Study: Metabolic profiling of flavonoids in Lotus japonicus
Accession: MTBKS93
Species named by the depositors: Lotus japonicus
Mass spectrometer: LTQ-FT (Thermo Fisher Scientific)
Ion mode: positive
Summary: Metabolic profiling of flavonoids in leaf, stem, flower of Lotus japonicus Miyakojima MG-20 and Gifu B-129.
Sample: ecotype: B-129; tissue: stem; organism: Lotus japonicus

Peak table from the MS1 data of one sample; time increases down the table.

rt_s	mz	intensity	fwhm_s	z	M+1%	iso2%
709	272.1924	2.2e4	41	-	-	-
709	267.2370	2.1e4	6	-	-	-
711	287.1630	2.8e4	23	-	-	-
712	295.2684	5.2e4	4	-	-	-
719	322.1080	2.3e4	8	-	-	-
719	272.1924	2.2e4	10	-	-	-
723	322.1079	3.4e4	3	-	-	-
725	469.3557	9.5e4	63	1	30	-
729	295.2684	5.4e4	23	1	8	-
729	428.1781	2.5e4	11	-	-	-
729	272.1924	2.1e4	4	-	-	-
730	332.0965	3.3e4	11	1	12	-
731	352.1187	2.9e4	10	1	13	-
731	287.1630	2.8e4	9	-	-	-
736	323.1113	2.5e4	9	-	-	-
737	332.1353	9.1e4	9	1	15	-
739	287.1630	2.9e4	26	-	-	-
740	295.2684	5.1e4	13	1	7	-
742	322.1034	2.3e4	6	-	-	-
745	250.2104	3.7e4	21	-	-	-
745	272.1924	2.5e4	20	-	-	-
748	361.1732	2.3e4	7	-	-	-
748	324.1038	2.6e4	19	-	-	-
749	317.0967	2.9e4	3	-	-	-
750	252.2179	6.6e4	27	-	-	-
750	323.1113	6.5e4	17	1	8	-
750	512.1502	4.2e4	8	1	16	-
750	256.5786	2.2e4	8	-	-	-
754	295.1147	3.2e4	4	-	-	-
755	318.0999	2.3e4	6	-	-	-
757	267.2370	2.3e4	28	-	-	-
761	250.2104	3.6e4	18	-	-	-
763	287.1630	2.2e4	17	-	-	-
767	295.1147	6.5e4	15	-	-	-
768	469.1530	2.7e4	4	1	22	-
769	279.1561	4.1e4	3	-	-	-
770	570.3083	2.7e4	7	-	-	-
771	333.0619	4.5e4	11	-	-	-
771	756.3379	3.2e4	13	1	49	-
771	525.0908	2.8e4	12	1	25	31
771	339.0792	2.1e4	11	-	-	-
772	480.1159	1.4e5	9	1	15	-
772	357.0286	4.5e4	11	-	-	-
772	359.0255	2.6e4	9	-	-	-
773	333.0709	6.7e4	7	-	-	-
773	349.0343	4.3e4	9	1	16	-
773	523.0939	2.7e4	9	-	-	-
773	496.0884	2.1e4	7	-	-	-
778	368.1468	4.7e4	10	-	-	-
779	250.2103	3.7e4	7	-	-	-
779	272.1924	2.3e4	9	-	-	-
779	287.1630	2.1e4	12	-	-	-
784	250.2104	4.1e4	15	-	-	-
784	252.2179	6.7e4	13	-	-	-
784	470.3592	2.7e4	14	1	18	-
785	321.0409	2.5e4	4	-	-	-
785	322.2965	2.1e4	20	-	-	-
786	263.0884	2.5e4	8	-	-	-
788	316.0564	4.1e4	4	-	-	-
789	814.9930	8.0e4	35	1	33	94
789	818.9872	4.1e4	35	1	33	30
789	812.9956	3.6e4	34	1	25	-
789	402.0204	3.2e4	35	-	-	-
789	480.9860	2.1e4	14	-	-	-
790	338.2551	1.3e5	8	1	16	-
790	483.0680	1.1e5	34	-	-	-
790	322.1082	3.2e4	8	-	-	-
792	839.4128	4.3e4	11	1	43	-
792	250.2104	3.5e4	6	-	-	-
792	289.0906	3.4e4	5	-	-	-
792	465.3094	2.4e4	11	1	23	-
793	461.2628	1.1e5	7	1	24	-
794	398.2038	4.8e4	8	1	18	-
794	316.0564	4.7e4	6	-	-	-
795	319.1513	1.1e5	6	1	14	-
795	284.1352	5.8e4	10	1	10	-
795	289.0906	4.2e4	4	-	-	-
797	476.1398	4.0e4	8	1	16	-
797	471.1843	2.6e4	8	-	-	-
797	381.0373	2.1e4	12	-	-	-
798	250.2103	3.1e4	4	-	-	-
799	344.1566	3.6e4	5	-	-	-
800	252.2180	4.1e4	10	-	-	-
801	271.1891	8.5e4	10	-	-	-
801	335.0300	2.4e4	26	-	-	-
801	349.1121	2.3e4	7	-	-	-
802	266.2337	1.1e5	15	-	-	-
802	250.2104	4.2e4	11	-	-	-
802	263.0884	3.5e4	4	-	-	-
802	391.2859	2.6e4	365	1	29	-
802	295.2685	2.3e4	14	-	-	-
803	321.0410	4.5e4	32	-	-	-
803	469.0791	2.7e4	32	-	-	-
804	489.0854	4.6e4	31	1	18	-
804	392.0292	4.6e4	35	-	-	-
806	400.0235	5.8e4	33	-	-	-
806	316.0564	5.4e4	13	-	-	-
806	351.0024	4.6e4	34	1	13	-
806	358.9967	2.6e4	32	-	-	-
807	540.6150	3.1e4	12	3	77	-
807	341.0473	3.0e4	24	-	-	-
810	316.0565	5.9e4	8	2	24	-
811	341.0473	2.6e4	11	-	-	-
812	377.0430	6.9e4	572	1	4	-
812	335.0300	2.7e4	13	-	-	-
812	376.0341	2.4e4	38	-	-	-
813	380.0338	1.4e5	97	1	14	-
813	349.9946	6.5e4	34	-	-	-
813	346.1624	4.8e4	19	1	14	-
813	378.0311	2.2e4	32	-	-	-
815	375.1050	8.5e4	9	1	16	-
815	250.2104	3.7e4	10	-	-	-
817	271.1891	1.1e5	8	-	-	-
817	261.5431	3.2e4	11	2	22	-
817	398.0078	2.4e4	13	-	-	-
818	413.0611	3.7e4	12	1	14	-
818	522.0792	2.4e4	10	-	-	-
825	252.2180	6.3e4	12	-	-	-
825	295.2685	4.7e4	11	1	9	-
825	420.1131	2.9e4	19	-	-	-
825	612.2117	2.4e4	15	1	36	31
825	369.1308	2.2e4	9	-	-	-
826	322.2965	2.4e4	34	-	-	-
826	272.1924	2.1e4	16	-	-	-
828	610.2147	2.7e4	16	-	-	-
829	252.2179	7.0e4	5	1	13	-
831	338.2551	5.6e4	5	1	21	-
831	250.2104	3.6e4	9	-	-	-
832	460.2423	4.8e4	7	1	19	-
834	252.2179	6.1e4	5	-	-	-
836	275.1112	3.3e4	4	-	-	-
837	272.1925	2.6e4	14	-	-	-
837	384.2244	2.5e4	9	-	-	-
839	346.1622	4.2e4	5	-	-	-
841	270.1557	2.7e4	6	-	-	-
841	272.1924	2.4e4	6	-	-	-
842	314.0923	1.2e5	8	2	23	-
842	627.1781	5.8e4	7	1	18	7
843	346.1623	6.9e4	6	1	15	-
843	252.2179	6.6e4	9	-	-	-
844	275.1112	4.9e4	6	-	-	-
844	250.2104	3.6e4	10	-	-	-
844	267.2370	2.5e4	11	-	-	-
845	253.1292	2.8e4	10	-	-	-
847	430.2819	8.6e4	9	1	23	-
847	252.2179	7.0e4	10	-	-	-
847	270.1558	6.7e4	5	-	-	-
847	811.4223	5.2e4	484	-	-	-
847	295.2684	4.9e4	13	-	-	-
847	388.2348	3.0e4	9	1	23	-
849	275.1112	1.3e5	9	1	9	-
849	505.2516	5.8e4	7	1	21	-
849	830.2977	2.2e4	9	1	35	-
850	270.1558	8.9e4	6	1	11	-
850	527.2336	8.2e4	8	1	21	-
850	253.1292	5.9e4	8	1	10	-
850	579.2062	5.3e4	7	1	27	-
851	398.1310	2.3e4	8	-	-	-
852	420.1131	2.9e4	9	-	-	-
853	250.2104	3.9e4	5	1	12	-
856	250.2104	3.9e4	11	1	12	-
859	272.1924	2.8e4	19	-	-	-
863	252.2179	7.2e4	16	-	-	-
865	269.1081	3.8e4	4	-	-	-
865	348.1125	2.2e4	7	-	-	-
870	505.3634	2.5e4	59	-	-	-
870	916.3202	2.2e4	8	1	41	-
870	516.3048	7.4e4	7	1	34	-
870	474.2578	2.1e4	8	-	-	-
871	295.2684	5.0e4	16	-	-	-
872	267.2370	2.9e4	31	-	-	-
873	321.1001	4.1e4	5	-	-	-
874	276.1088	2.8e4	6	-	-	-
875	252.2179	6.6e4	4	-	-	-
877	649.2216	6.9e4	9	1	27	-
877	671.2039	2.7e4	9	1	31	-
878	295.2684	5.2e4	14	-	-	-
878	666.2483	4.0e4	7	1	25	-
880	252.2179	7.0e4	15	-	-	-
880	321.6018	2.7e4	7	-	-	-
882	250.2103	3.8e4	18	1	9	-
883	364.1617	2.1e4	9	-	-	-
885	321.6017	4.7e4	5	-	-	-
886	250.2103	4.1e4	7	1	8	-
888	272.1924	2.7e4	21	-	-	-
891	295.2684	5.4e4	28	1	6	-
891	321.6017	6.7e4	7	-	-	-
897	267.2369	3.0e4	30	-	-	-
899	252.2179	7.5e4	13	-	-	-
899	250.2103	4.0e4	15	-	-	-
902	321.6017	1.0e5	10	-	-	-
902	321.0955	2.3e4	17	-	-	-
904	466.2170	9.7e4	8	2	30	-
905	322.0991	4.1e4	6	2	23	-
906	270.1557	3.2e4	5	-	-	-
907	321.6017	1.3e5	5	-	-	-
908	275.1111	6.0e4	3	-	-	-
909	275.1111	7.1e4	5	1	15	-
910	270.1558	8.0e4	6	1	7	-
910	253.1292	5.3e4	8	-	-	-
